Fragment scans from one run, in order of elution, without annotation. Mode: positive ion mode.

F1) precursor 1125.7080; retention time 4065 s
(787.3384 100.00), (843.4020 93.07), (731.2776 44.51), (899.4654 25.05), (675.2086 11.42), (805.3342 7.22), (955.5464 6.23), (580.1500 6.23), (659.2180 6.01), (91.9419 5.87), (495.8109 5.75), (475.5145 5.68), (856.4155 5.64), (409.8008 5.41), (752.3203 5.08), (100.0640 5.00)

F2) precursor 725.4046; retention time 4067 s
(351.3706 100.00), (708.4172 47.02), (333.3625 29.00), (340.0065 23.44), (707.7362 15.03), (601.7445 2.85), (364.3627 2.66), (666.3911 2.53), (365.3179 2.33), (706.4916 2.31), (440.4674 2.25), (325.3565 1.91), (361.3365 1.59), (251.3088 1.22), (709.0536 1.16), (237.2856 1.06), (368.3957 1.04)

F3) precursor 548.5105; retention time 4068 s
(284.2975 100.00), (282.2818 34.91), (310.3337 23.30), (281.2991 19.91), (309.3293 14.36), (265.2547 8.69), (247.2454 8.04), (109.1022 7.73), (97.1019 6.61), (297.0139 5.53), (346.2035 5.05), (368.2098 4.94), (456.8860 4.75), (229.8624 4.73), (141.0924 4.56), (218.7851 3.96)

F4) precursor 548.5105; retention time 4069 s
(475.3431 100.00), (282.2641 46.75), (530.5896 32.50), (284.2871 31.84), (531.5593 17.05), (548.5187 12.62), (309.2912 8.59), (419.3586 4.91), (265.2902 3.63), (247.2466 3.10), (283.1451 2.43), (464.5494 1.98), (492.9857 1.35), (529.2759 1.12), (191.1335 1.08), (450.6797 1.00)

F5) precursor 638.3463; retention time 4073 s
(582.2518 100.00), (526.1886 59.03), (393.0899 36.94), (394.0939 35.11), (283.2655 29.66), (337.0271 29.42), (311.2968 28.00), (525.1850 18.68), (338.0305 17.05), (470.1250 12.25), (581.2449 9.62), (469.1248 7.03), (147.1181 6.98), (310.3114 6.27), (239.0498 4.77), (97.1030 3.85), (413.7052 2.71), (547.6503 2.37)

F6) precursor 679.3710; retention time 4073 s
(661.6190 100.00), (662.4831 44.76), (607.6858 35.13), (451.5461 30.09), (465.4958 21.47), (437.6577 14.98), (660.3661 14.20), (618.5312 12.02), (283.2705 11.90), (414.3479 10.76), (623.4459 10.19), (621.6661 9.65), (450.7644 9.64), (606.5632 8.80), (436.5216 8.02), (506.3809 7.76), (326.2634 6.92), (643.6968 6.84)

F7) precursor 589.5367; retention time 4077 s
(571.6064 100.00), (309.3237 87.12), (305.2691 45.18), (572.5787 28.51), (307.3766 15.75), (323.3410 15.43), (306.2480 14.60), (263.2804 12.64), (531.5913 10.97), (573.4840 10.49), (553.7272 9.32), (533.6503 9.07), (348.8557 7.60), (375.4242 7.17), (283.2285 6.77), (460.5089 6.28), (547.3187 6.12), (517.4183 5.67)

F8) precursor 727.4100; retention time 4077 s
(351.3163 100.00), (710.4663 97.51), (709.5792 47.78), (352.3545 44.92), (342.0369 26.17), (340.9732 20.03), (668.5315 18.52), (340.1258 14.11), (454.4451 10.23), (533.5972 9.88), (510.6230 7.89), (334.3372 7.70), (639.6802 7.20), (669.7958 6.54), (719.0190 6.41), (263.1042 6.06), (222.2339 5.20), (335.3686 4.97)

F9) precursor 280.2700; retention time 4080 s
(280.2667 100.00), (263.2398 67.19), (245.2292 45.78), (109.1024 9.59), (95.0866 8.97), (123.1181 7.34), (165.1656 7.20), (128.1084 6.50), (179.1814 6.01), (114.0926 5.83), (151.1498 5.76), (142.1242 5.65), (149.1341 5.65), (135.1184 5.04), (163.1499 4.77), (137.1339 4.75), (97.1023 4.66), (161.1343 4.51)

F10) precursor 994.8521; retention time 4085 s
(959.7587 100.00), (437.3259 49.22), (479.5090 48.79), (976.9612 47.12), (511.3539 42.84), (932.1307 40.94), (451.3713 36.98), (900.2896 34.79), (580.6136 32.13), (978.0179 31.25), (976.3485 28.89), (749.6678 28.81), (743.5195 27.60), (819.7179 26.75), (651.5985 26.37), (791.8354 25.92), (581.8031 25.51), (805.5660 25.39)

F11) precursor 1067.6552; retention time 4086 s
(955.5303 100.00), (899.4672 57.86), (843.4038 31.20), (1011.5926 26.37), (787.3390 5.21), (1067.6652 2.53)

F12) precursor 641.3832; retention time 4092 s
(269.2504 100.00), (297.2820 87.89), (384.3512 43.77), (156.1402 34.84), (412.3832 34.74), (283.2660 24.65), (270.2544 20.28), (385.3550 14.45), (298.2852 11.47), (311.2969 10.37), (310.3126 9.07), (358.3144 8.98), (413.3848 8.23), (95.0864 8.12), (284.2704 6.05), (312.3008 5.63), (109.1027 5.06), (395.0974 4.76)

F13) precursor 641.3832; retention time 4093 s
(412.3994 100.00), (297.2296 94.09), (384.4184 80.21), (624.5289 79.01), (269.2211 75.27), (623.5781 71.58), (413.4329 50.38), (195.0245 39.10), (622.6396 38.07), (385.4310 29.45), (298.2794 25.20), (270.2332 21.61), (357.3714 20.31), (255.2167 18.72), (585.4584 18.42), (309.3411 17.16), (583.4967 15.96), (613.4750 14.99)

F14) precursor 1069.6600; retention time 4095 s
(845.4099 100.00), (901.4728 64.75), (844.4067 63.72), (957.5361 44.43), (789.3458 40.04), (788.3422 35.25), (900.4679 31.27), (956.5321 14.97), (843.4055 11.66), (787.3405 8.50), (733.2816 7.69), (732.2792 7.04), (846.4115 5.10), (899.4628 4.44), (958.5341 2.99), (902.4739 2.84), (1013.5955 2.75), (731.2780 1.89)

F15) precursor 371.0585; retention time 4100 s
(328.9450 100.00), (194.9948 25.42), (353.0150 21.31), (294.9460 12.08), (310.9701 7.59), (355.0528 4.90), (268.8693 4.46), (259.2352 2.74), (237.1230 2.53), (286.9557 2.26), (203.1470 2.22), (299.2037 2.01), (329.8643 1.77), (313.0381 1.74), (160.9917 1.64), (128.9531 1.38), (252.9553 1.15), (241.1449 1.14)

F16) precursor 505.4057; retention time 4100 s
(109.1023 100.00), (97.1020 87.47), (95.0868 82.27), (123.1175 66.01), (455.4642 47.79), (137.1334 44.14), (108.0454 42.71), (163.1507 35.36), (269.0191 32.78), (266.7687 31.96), (498.7043 31.45), (205.1328 31.33), (147.9326 30.47), (328.1437 28.99), (236.9966 28.11), (242.2062 27.44), (336.7723 27.33), (180.9686 26.09)

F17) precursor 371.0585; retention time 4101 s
(328.9651 100.00), (194.9658 22.72), (353.1028 16.55), (294.9503 11.54), (310.9511 9.23), (371.0580 4.05), (355.1552 3.52), (268.9933 3.18), (259.1548 2.42), (237.0934 2.38), (161.0515 2.32), (299.2254 1.59), (313.0907 1.39), (329.8095 1.29), (252.8377 1.28), (286.8817 1.14), (203.1228 1.11), (129.0499 1.04)

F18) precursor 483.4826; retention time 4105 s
(97.1021 100.00), (416.0190 51.89), (125.0953 50.00), (343.1854 42.64), (413.1075 42.64), (276.8752 41.34), (229.8327 40.60), (367.3564 39.18)

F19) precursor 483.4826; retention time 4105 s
(465.5002 100.00), (483.4863 49.73), (411.4190 20.76), (466.5438 6.67), (409.3875 1.97), (467.5498 1.32), (343.0443 1.15), (410.0347 1.03), (412.4281 1.02)

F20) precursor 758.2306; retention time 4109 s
(299.0654 100.00), (149.0467 75.73), (359.0325 73.78), (281.0545 43.65), (225.0455 40.87), (184.0755 36.01), (167.0574 34.35), (221.0869 32.81), (344.9804 32.01), (239.0977 27.71), (341.0219 26.76), (285.0132 26.00), (415.0417 25.17), (355.0739 23.54), (326.9690 5.11), (324.9901 4.61), (223.0663 3.93), (400.9893 3.78)

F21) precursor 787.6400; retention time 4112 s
(195.0382 100.00), (184.0754 53.22), (116.9693 28.56), (731.2772 15.58), (185.0786 6.51), (675.2137 5.08), (732.2776 3.43), (310.3144 1.35), (134.9800 1.32)

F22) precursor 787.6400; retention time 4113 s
(195.0088 100.00), (731.3722 91.85), (593.6466 62.50), (732.3501 45.90), (184.0675 22.80), (769.8501 5.77), (675.3484 3.42), (185.0379 2.94), (594.4190 2.81), (768.9948 2.02), (770.7866 2.01), (676.4124 1.95)

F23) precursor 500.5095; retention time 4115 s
(500.5085 100.00), (483.3350 92.24), (482.5449 40.21), (444.2907 27.61), (445.3520 15.11), (465.3905 14.07), (313.0045 11.91), (464.3741 9.31), (442.5084 7.35), (255.1909 7.31), (339.3228 6.22), (455.6934 5.17), (447.5412 5.01), (472.4089 4.80), (388.2733 4.33), (327.2832 4.32), (467.4494 4.17), (271.2534 3.82)

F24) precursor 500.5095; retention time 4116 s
(483.4160 100.00), (482.5209 45.25), (444.2588 32.37), (373.3211 14.72), (465.3271 14.63), (459.3889 12.23), (306.3159 12.01), (456.4170 9.60), (446.4254 9.32), (394.1420 8.72), (337.3131 8.69), (480.0544 8.63), (405.3688 8.60), (445.1828 8.56), (215.1769 7.58), (484.2292 7.52), (443.3726 6.70), (415.2850 6.35)

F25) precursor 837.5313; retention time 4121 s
(184.0753 100.00), (146.9833 12.81), (340.0080 11.45), (653.6201 9.17), (185.0790 6.43), (95.0865 6.11), (654.6262 5.44), (109.1025 4.73), (97.1023 4.59), (653.5453 3.42), (777.6143 3.21), (123.1179 3.17), (111.1178 2.98), (778.6332 2.35), (125.0004 2.22), (652.6088 1.68), (631.5750 1.58), (632.5783 1.52)

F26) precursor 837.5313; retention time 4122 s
(463.5071 100.00), (777.5897 97.66), (778.6571 39.38), (183.9761 22.92), (819.7983 21.24), (820.6521 18.59), (339.9921 15.19), (653.6376 8.67), (652.5203 7.73), (643.4704 6.67), (801.8235 6.67), (437.3904 6.15), (438.4874 6.06), (451.5319 5.95), (452.4471 5.72), (493.4035 4.82), (563.6489 4.69), (423.5101 4.26)

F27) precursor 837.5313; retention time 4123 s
(777.6660 100.00), (463.5520 68.12), (445.4941 55.91), (778.6544 46.00), (184.0915 21.04), (820.6581 20.37), (339.9937 18.31), (819.8552 16.87), (653.7321 12.26), (652.5636 9.45), (776.8492 8.94), (643.5417 6.62), (451.4757 6.41), (654.6057 5.81), (462.6552 5.13), (480.5498 4.90), (437.4378 4.30), (563.6202 3.78)

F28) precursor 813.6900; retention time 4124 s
(183.9949 100.00), (795.7590 25.81), (184.8591 2.80), (796.6685 2.49), (794.9578 1.76), (753.4541 1.60), (754.9752 1.39)

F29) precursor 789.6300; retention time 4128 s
(184.0452 100.00), (185.0349 16.03), (195.0461 7.03), (733.4346 6.42), (595.7275 4.65), (648.7882 2.36), (771.7454 2.36), (604.6327 1.25), (196.0919 1.24), (770.8951 1.00)

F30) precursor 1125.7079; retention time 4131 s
(1069.6520 100.00), (636.5933 73.11), (1067.8867 44.07), (637.5122 40.42), (1065.5077 39.33), (1091.1793 24.01), (1068.7240 22.82), (706.7522 22.47), (855.7681 17.47), (1107.3241 16.45), (826.7084 16.21), (1106.5135 14.77), (872.0110 14.76), (968.8409 14.43), (1066.1106 14.31), (879.0983 14.06), (967.7622 14.04), (996.7084 12.57)

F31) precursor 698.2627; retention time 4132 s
(225.0454 100.00), (221.0868 97.51), (239.0976 79.64), (149.0466 60.21), (299.0654 58.74), (295.1065 42.07), (167.0573 29.35), (281.0546 29.25), (369.1265 21.15), (355.0741 15.97), (313.1172 10.57), (311.2979 9.17), (312.3013 7.92), (227.0250 5.66), (207.0357 3.70), (359.0338 3.48), (209.0137 2.54), (340.0375 1.68)

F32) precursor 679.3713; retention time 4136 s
(661.6692 100.00), (493.4328 36.47), (607.5815 20.45), (662.5784 17.58), (507.5986 17.50), (479.4821 9.88), (621.5936 9.54), (370.2655 8.69), (623.9440 8.64), (591.7289 8.26), (660.9833 8.20), (437.3664 7.70), (619.6055 7.51), (645.6291 7.40), (494.7128 6.52), (423.3911 6.40), (606.7094 6.05), (371.2640 5.93)

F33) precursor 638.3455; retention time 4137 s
(582.2518 100.00), (526.1885 65.23), (393.0900 34.57), (337.0273 31.30), (394.0942 26.93), (525.1852 22.28), (338.0300 17.88), (311.2967 17.08), (283.2660 14.75), (581.2475 11.12), (470.1266 8.95), (147.1182 7.82), (469.1228 5.07), (239.0500 4.64), (240.0512 3.31), (148.1222 2.74), (163.0175 2.10), (182.9429 2.01)

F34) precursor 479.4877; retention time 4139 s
(425.4241 100.00), (405.4109 19.26), (407.3461 6.83), (387.3500 4.82), (389.4142 3.67), (461.4268 3.55), (265.1893 1.76), (149.1827 1.60), (153.0546 1.56), (426.3097 1.50), (251.1632 1.38), (279.3315 1.29), (177.1668 1.26), (181.1474 1.24), (111.0544 1.23), (321.2919 1.22), (209.1367 1.21), (139.0019 1.19)

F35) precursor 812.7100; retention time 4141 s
(794.7090 100.00), (632.7013 21.09), (183.9829 16.75), (795.6154 10.86), (753.6935 6.11), (650.6243 4.97), (581.4780 3.69), (749.6829 3.67), (511.5446 3.04), (525.4255 2.33), (627.7029 2.11), (595.7941 2.08), (283.1241 2.07), (423.3650 2.01), (671.6711 1.86), (679.6040 1.78), (553.4834 1.76), (455.3246 1.69)

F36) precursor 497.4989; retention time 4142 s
(479.5283 100.00), (425.4241 23.35), (480.4272 17.75), (437.3292 3.50), (407.4664 2.95), (353.4339 2.07), (371.3760 1.81), (455.3425 1.59), (441.4766 1.49), (426.3392 1.26), (255.2775 1.14), (297.3546 1.05), (439.1651 1.05), (329.2725 1.02)

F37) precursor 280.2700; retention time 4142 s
(280.2669 100.00), (263.2400 56.10), (245.2293 34.52), (109.1025 6.50), (95.0867 5.77), (165.1656 5.72), (123.1183 4.72), (149.1343 4.59), (114.0927 4.39), (128.1085 4.28), (179.1815 4.08), (151.1499 3.98), (142.1243 3.88), (137.1340 3.75), (135.1185 3.63), (163.1501 3.54), (170.1559 3.52), (97.1024 3.15)

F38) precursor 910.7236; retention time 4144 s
(892.8340 100.00), (847.7808 53.39), (833.6355 27.36), (423.4721 24.99), (492.3790 20.99), (469.4185 19.49), (679.5908 18.07), (507.4112 18.00), (850.6858 16.96), (735.7449 14.56), (707.5298 13.63), (805.7631 13.36), (282.2032 12.43), (581.5699 12.17), (553.3708 11.10), (841.3434 10.30), (650.5884 10.24), (641.5813 10.21)

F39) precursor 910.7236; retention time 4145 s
(847.8362 100.00), (892.9209 94.23), (874.7766 39.48), (628.5199 39.24), (866.0247 37.36), (483.4536 36.19), (791.8131 34.78), (525.4253 31.85), (707.6205 30.77), (850.5356 27.03), (665.7227 24.95), (893.7574 24.95), (833.7483 24.93), (875.8726 23.74), (727.4556 22.79), (629.5054 22.23), (493.4207 20.97), (595.5535 20.91)

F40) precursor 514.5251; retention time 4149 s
(496.4081 100.00), (497.4639 71.36), (479.4917 27.33), (498.3923 13.60), (471.5448 13.22), (417.4624 11.88), (451.4445 11.68), (373.4268 10.79), (344.2513 10.09), (458.2480 9.51), (506.5120 9.28), (456.3372 8.68), (276.2819 8.38), (454.0176 8.31), (438.9212 8.13), (455.4877 7.90), (249.0785 7.74), (433.3022 7.67)

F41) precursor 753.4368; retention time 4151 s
(379.3464 100.00), (736.2191 48.05), (361.3825 36.33), (339.9872 18.35), (734.6372 6.32), (628.6099 2.74), (364.3596 2.45), (559.5723 2.05), (362.1935 1.98), (390.4297 1.88), (277.3107 1.84), (291.3372 1.63), (681.4124 1.62), (393.3956 1.61), (265.2875 1.58), (612.5335 1.48), (380.1754 1.47), (694.4198 1.39)

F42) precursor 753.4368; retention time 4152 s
(379.3705 100.00), (361.3421 46.92), (736.4324 35.21), (339.9773 22.16), (735.7681 19.65), (734.5813 4.82), (612.6766 2.01), (263.2185 1.89), (265.2995 1.76), (559.5144 1.69), (249.2930 1.43), (291.3617 1.43), (392.2721 1.15), (380.2541 1.08), (694.4491 1.07), (675.7535 1.06), (251.3048 1.04), (277.1599 1.03)

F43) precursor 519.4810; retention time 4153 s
(501.5272 100.00), (469.4767 24.57), (502.6634 20.30), (281.1940 18.68), (447.5099 17.07), (483.5782 15.00), (465.4430 9.65), (500.7079 9.49), (491.3417 7.55), (459.5103 6.38), (407.4886 5.78), (484.3513 5.24), (379.4189 5.11), (395.4432 5.01), (463.4015 4.98)

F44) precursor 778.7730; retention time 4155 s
(743.5981 100.00), (761.7776 26.27), (760.7756 13.85), (654.7136 12.01), (392.3588 5.24), (637.6838 4.64), (731.6305 4.40), (387.3207 2.33), (184.0469 2.04), (719.4620 1.98), (480.5203 1.80), (718.5366 1.68), (653.8459 1.57), (655.8490 1.54), (706.7463 1.34), (735.5062 1.34), (415.4091 1.31), (720.7097 1.28)

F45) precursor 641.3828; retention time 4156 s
(623.6456 100.00), (480.5243 96.94), (508.5365 79.84), (624.4940 70.40), (195.0374 52.14), (622.6635 43.72), (283.2270 32.32), (479.5316 22.15), (494.5760 21.38), (507.5970 18.98), (583.6313 13.27), (171.1387 12.97), (578.6987 10.14), (284.3565 10.03), (199.1968 10.00), (584.4183 9.64), (529.5934 9.61), (585.4039 9.04)

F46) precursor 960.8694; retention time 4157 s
(943.8730 100.00), (925.8245 75.65), (942.8097 16.32), (864.5698 8.57), (635.4512 6.15), (309.3263 5.45), (889.1373 4.62), (649.6084 4.56), (708.2181 4.43), (621.6440 4.12), (754.7969 4.05), (836.6912 3.96), (546.5040 3.91), (878.1427 3.88), (899.1290 3.65), (480.6529 3.63), (493.4037 3.52), (707.1672 3.39)

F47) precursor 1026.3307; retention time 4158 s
(237.0818 100.00), (238.0832 27.42), (802.7515 6.03), (312.0980 5.70), (536.0226 5.63), (124.0126 5.58), (161.2021 5.11), (119.1383 4.93), (194.0190 4.86), (442.9151 4.85), (154.9976 4.55), (184.1853 4.33), (192.0508 4.22), (218.8242 4.22)

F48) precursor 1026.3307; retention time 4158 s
(978.2980 100.00), (977.5624 14.50), (237.0452 7.56), (1008.8920 4.33), (756.2319 4.27), (971.4982 4.19), (1009.7908 2.75), (682.3646 2.70), (976.6820 2.47), (681.4409 2.28), (754.9860 2.23), (238.0591 2.22), (894.8282 2.18), (773.5552 2.16), (311.0974 1.51), (798.7574 1.20), (979.1089 1.18), (968.0768 1.18)

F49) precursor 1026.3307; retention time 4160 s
(978.2759 100.00), (977.4329 17.71), (237.0429 8.00), (1009.2421 4.51), (756.3236 4.10), (238.0740 3.63), (971.6976 3.08), (682.2957 2.78), (608.2317 2.47), (430.2339 1.94), (681.3370 1.83), (775.5647 1.60), (755.0778 1.59), (997.7069 1.52), (895.9142 1.51), (966.1355 1.17), (1010.0356 1.16), (619.5978 1.12)

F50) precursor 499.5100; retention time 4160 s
(443.1816 100.00), (444.1852 32.83), (387.1189 32.77), (367.1499 7.30), (388.1224 4.78), (163.1519 4.69), (261.1868 4.41), (274.8550 4.35), (167.1983 4.11), (136.8603 3.91), (376.6893 3.54), (110.9945 3.50), (235.1623 3.47), (109.1019 3.46), (302.3240 3.35), (205.1604 3.18)

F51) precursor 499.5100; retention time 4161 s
(481.4926 100.00), (443.3179 21.78), (427.4471 14.28), (482.4140 10.63), (444.2878 9.50), (479.6990 3.06), (439.3905 2.69), (441.2482 2.53), (388.3158 2.44), (440.2684 2.30), (179.1007 1.82), (409.3756 1.78), (375.0200 1.69), (483.5500 1.56), (414.2072 1.44), (283.1795 1.39), (463.4311 1.25), (347.1905 1.19)

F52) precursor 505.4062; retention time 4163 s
(487.4224 100.00), (488.3523 80.42), (433.5184 28.85), (469.5055 14.01), (253.0915 11.82), (407.3892 8.48), (165.1499 7.24), (447.3177 7.06), (478.3085 6.40), (445.4236 6.10), (429.5096 5.62), (459.3599 5.62), (329.2727 5.24), (357.3695 5.11), (281.2202 5.01), (333.3730 4.95), (486.4542 4.58), (318.2663 4.24)

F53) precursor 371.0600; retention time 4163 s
(195.0383 100.00), (116.9693 13.26), (329.0110 12.60), (311.0003 9.88), (371.0586 7.60), (268.9529 7.33), (353.0477 4.71), (159.0168 3.15), (118.9849 2.20), (192.8999 2.04), (252.9579 1.88), (161.0324 1.76), (295.0055 1.64), (237.0858 1.13)

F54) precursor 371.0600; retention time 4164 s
(328.9704 100.00), (194.9628 23.95), (352.9725 15.81), (295.0688 10.44), (310.9774 8.79), (259.0991 7.20), (355.0786 6.73), (268.9777 4.55), (237.0228 3.09), (146.9846 2.48), (203.0173 2.13), (241.2108 2.10), (160.9550 2.03), (286.9205 1.90), (129.0250 1.86), (330.0080 1.80), (312.9763 1.74), (253.0296 1.35)

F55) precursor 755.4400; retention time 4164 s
(738.1147 100.00), (380.4354 45.41), (361.4446 39.79), (342.0540 21.94), (699.7476 20.06), (726.0658 17.24), (561.4873 12.07), (738.7946 12.00), (340.9648 9.49), (495.6967 9.27), (265.2567 9.03), (614.8357 8.93), (363.4199 8.28), (674.3784 7.32), (392.3140 6.95), (712.7399 6.39), (696.6580 6.13), (499.4968 5.77)

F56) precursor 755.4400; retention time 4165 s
(738.6373 100.00), (381.4405 56.25), (380.4646 37.11), (737.7424 32.84), (736.4449 17.82), (614.6984 16.92), (342.1135 14.89), (378.6950 12.96), (341.1771 12.52), (430.1060 12.25), (360.8816 10.36), (719.2045 8.85), (454.5270 8.54), (612.4310 8.33), (340.1066 8.09), (357.4279 7.75), (580.5544 6.18), (669.3458 6.13)

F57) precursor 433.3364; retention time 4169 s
(275.1253 100.00), (289.1544 89.89), (141.1406 87.26), (127.0586 71.14), (320.9574 58.20), (377.1352 55.71), (415.4936 54.64), (307.2354 48.71), (293.2086 43.46), (322.9657 26.00), (149.1112 24.82), (416.3995 24.72), (424.9064 21.88), (274.2654 14.01), (373.0417 9.56), (279.1570 7.18), (345.1547 7.03), (387.4193 6.88)

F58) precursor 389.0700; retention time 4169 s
(95.0866 100.00), (109.1024 80.92), (123.1180 65.55), (137.1339 44.80), (247.9868 27.66), (129.9296 27.17), (385.4224 26.97), (201.9513 25.14), (125.1326 24.98), (251.8262 19.87)

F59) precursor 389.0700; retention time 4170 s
(371.1143 100.00), (372.2612 46.68), (361.1046 12.61), (277.2041 11.76), (137.1133 10.55), (151.0950 9.31), (163.1324 8.74), (289.3089 8.02), (345.3152 7.91), (215.2153 6.62), (179.1994 6.54), (111.1280 6.45), (195.0522 6.31), (161.1731 6.21), (343.9494 6.08), (176.1103 5.88), (332.2330 5.31), (123.1265 4.83)

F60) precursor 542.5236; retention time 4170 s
(243.0220 100.00), (271.0500 93.67), (95.0866 81.73), (97.1035 77.08), (388.0955 72.16), (319.1169 67.03), (193.2000 66.99), (515.6558 64.94), (201.8735 64.74), (241.8068 62.62), (302.3360 55.93)

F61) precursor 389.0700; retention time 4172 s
(371.2004 100.00), (372.2180 31.20), (95.0460 9.05), (109.1423 7.98), (351.7311 7.03), (328.2187 6.75), (123.0673 5.55), (317.3232 5.34), (137.0858 5.04), (329.2922 4.58), (167.0759 4.35), (332.1859 4.17), (291.2377 4.14), (373.0609 3.95), (279.2605 3.67), (196.1472 3.57), (305.9829 3.51), (301.3673 3.48)

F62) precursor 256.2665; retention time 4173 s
(238.1440 100.00), (116.1293 51.71), (239.1915 45.61), (196.2251 28.54), (88.0987 23.41), (180.0779 22.09), (201.1895 21.02), (100.1275 20.75), (177.1386 20.40), (87.0260 18.75), (210.2241 17.47), (214.1116 14.26), (202.1942 11.63), (194.9882 11.28), (184.1877 11.25), (213.0162 11.04), (181.0995 10.45), (121.0392 10.42)

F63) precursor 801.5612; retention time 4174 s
(184.0753 100.00), (219.1762 7.50), (185.0792 6.62), (195.0367 3.53), (125.0006 1.92), (500.6631 1.39), (567.5151 1.26), (256.2426 1.22), (586.8269 1.22), (258.9231 1.16), (256.2646 1.13), (186.0784 1.12), (462.7961 1.09), (472.6949 1.09), (99.0300 1.04)

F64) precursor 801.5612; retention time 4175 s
(219.0984 100.00), (784.5396 22.67), (783.8234 15.56), (184.0540 11.66), (728.5178 8.76), (203.1078 7.50), (783.0609 7.38), (504.0819 3.45), (660.6907 2.70), (560.2558 2.63), (549.3848 2.46), (559.5138 2.33), (741.6534 2.15), (489.4249 2.11), (488.3890 1.88), (745.6489 1.85), (607.5856 1.56), (339.0342 1.50)

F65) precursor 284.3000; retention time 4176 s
(267.2457 100.00), (266.2094 48.41), (249.2202 46.31), (248.2181 27.37), (158.1469 14.34), (256.2544 12.06), (247.1968 7.25), (179.2090 4.20), (185.2321 3.94), (213.2336 3.64), (192.1718 3.57), (186.1958 3.55), (143.1401 3.52), (114.1340 2.91), (139.1334 2.80), (172.2028 2.71), (129.0689 2.43), (136.1301 2.31)

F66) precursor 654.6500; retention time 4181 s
(479.5009 100.00), (636.6312 83.40), (637.4573 65.82), (507.5844 47.83), (213.0885 35.16), (493.5067 30.25), (451.4211 20.09), (185.1612 9.20), (465.4629 8.91), (423.5076 7.82), (199.1739 7.67), (241.1829 4.55), (367.3879 3.59), (549.6705 3.44), (283.2804 3.24), (311.3382 2.91), (227.2154 2.85), (618.7213 2.63)

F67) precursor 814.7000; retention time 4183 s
(183.9781 100.00), (796.7024 23.39), (184.9975 11.18), (795.6781 5.03), (779.5403 1.56), (797.6936 1.16)

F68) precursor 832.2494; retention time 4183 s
(355.0738 100.00), (299.0652 52.49), (221.0867 32.67), (149.0465 31.71), (359.0323 29.32), (239.0975 28.37), (415.0414 25.05), (281.0544 23.61), (285.0130 22.92), (225.0453 20.72), (167.0573 14.31), (341.0218 10.51), (344.9801 10.35), (429.0932 7.81), (400.9889 7.45), (418.9997 7.17), (184.0754 4.52), (489.0615 2.79)

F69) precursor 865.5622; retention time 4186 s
(184.0752 100.00), (289.0888 63.28), (95.0866 12.59), (340.0085 11.85), (185.0791 7.79), (124.9999 5.07), (767.6414 4.27), (190.7880 4.22), (148.0214 3.54)

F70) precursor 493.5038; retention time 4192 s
(439.4459 100.00), (419.4305 17.85), (421.4247 5.58), (401.4493 4.75), (403.3917 4.68), (448.3562 3.79), (440.0994 2.20), (475.5035 2.04), (237.1761 1.65), (223.1350 1.36), (265.2689 1.26), (139.1317 1.25), (149.1040 1.24), (209.2412 1.23), (335.3172 1.22), (279.3461 1.18), (195.2325 1.15), (307.2745 1.06)

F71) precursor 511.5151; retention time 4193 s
(493.5421 100.00), (439.4700 19.65), (494.5140 8.83), (455.1854 3.00), (451.3313 2.70), (421.4101 2.55), (437.4233 1.71), (440.4294 1.26)

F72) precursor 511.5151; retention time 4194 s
(493.5594 100.00), (439.4764 19.87), (494.5089 7.10), (455.2553 4.80), (421.4887 1.42), (451.3418 1.08), (438.5160 1.01)

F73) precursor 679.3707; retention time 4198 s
(661.7390 100.00), (661.1135 73.56), (662.5718 40.80), (607.6407 40.19), (621.6911 36.71), (507.5393 36.57), (643.6914 20.94), (285.2649 15.62), (535.2847 15.61), (620.9601 14.88), (437.4856 14.65), (392.7364 11.66), (539.5341 10.43), (267.2495 10.16), (353.3729 9.37), (394.8858 9.25), (606.6477 8.99), (433.3025 8.83)

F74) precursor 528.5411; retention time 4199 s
(511.3737 100.00), (510.3381 95.65), (473.1668 43.08), (483.4579 21.82), (417.4213 18.26), (487.5030 18.14), (470.4328 17.94), (493.4741 15.99), (465.4680 13.77), (387.4051 13.59), (512.2493 13.58), (519.8096 13.14), (482.5254 11.94), (345.3580 11.53), (410.1484 11.27), (365.3710 11.09), (332.2104 10.44), (455.4654 10.27)

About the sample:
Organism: Mus musculus
MS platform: LTQ Orbitrap Velos
Preparation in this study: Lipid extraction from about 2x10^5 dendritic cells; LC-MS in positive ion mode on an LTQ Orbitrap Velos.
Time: 12 h
Treatment: West Nile virus wild type (WNV-NY)
Material: dendritic cells
Method: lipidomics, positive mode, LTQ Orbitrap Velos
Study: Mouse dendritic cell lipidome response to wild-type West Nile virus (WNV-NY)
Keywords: omics, proteomics, West Nile virus
Repository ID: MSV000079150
